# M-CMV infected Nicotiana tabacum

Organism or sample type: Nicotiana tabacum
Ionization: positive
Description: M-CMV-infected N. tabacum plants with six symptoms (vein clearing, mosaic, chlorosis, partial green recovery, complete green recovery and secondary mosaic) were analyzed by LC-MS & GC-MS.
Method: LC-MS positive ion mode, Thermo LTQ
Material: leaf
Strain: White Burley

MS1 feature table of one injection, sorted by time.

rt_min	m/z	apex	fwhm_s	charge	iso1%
2.53	300.2	1.2e5	2	-	-
2.54	280.1	7.1e4	24	-	-
2.55	318.0	1.3e5	2	1	18
2.56	96.1	8.2e5	13	-	-
2.61	197.1	1.1e6	2	-	-
2.61	198.1	3.6e5	2	-	-
2.62	404.0	3.6e5	2	1	18
2.62	195.9	1.6e5	14	-	-
2.62	409.3	7.1e4	3	1	21
2.64	192.1	1.1e5	2	1	18
2.64	169.1	3.9e6	2	-	-
2.64	186.0	2.6e6	2	-	-
2.64	170.1	9.7e5	2	1	14
2.64	187.0	6.3e5	2	1	14
2.64	191.1	3.9e5	2	-	-
2.64	360.1	2.3e5	2	1	32
2.64	337.0	1.6e5	2	-	-
2.64	358.3	1.1e5	2	-	-
2.64	338.0	7.2e4	1	-	-
2.65	168.3	7.0e5	2	-	-
2.65	352.6	2.1e5	4	-	-
2.65	375.1	1.5e5	1	-	-
2.65	254.1	7.9e4	2	-	-
2.65	324.2	7.7e4	2	-	-
2.65	329.3	7.3e4	2	1	23
2.65	374.2	7.0e4	2	-	-
2.65	376.2	1.4e5	2	1	16
2.66	391.0	8.6e5	2	1	22
2.66	385.4	2.7e5	2	-	-
2.66	291.2	8.2e4	3	-	-
2.67	185.1	9.3e6	2	-	-
2.67	369.0	3.0e6	2	1	22
2.67	201.9	2.3e6	2	1	11
2.67	207.1	7.0e5	2	1	10
2.67	184.2	7.0e5	2	-	-
2.67	390.2	2.9e5	2	-	-
2.67	385.9	2.8e5	3	1	16
2.67	623.1	2.2e5	2	1	37
2.67	606.1	1.1e5	2	1	63
2.67	574.5	7.3e4	2	-	-
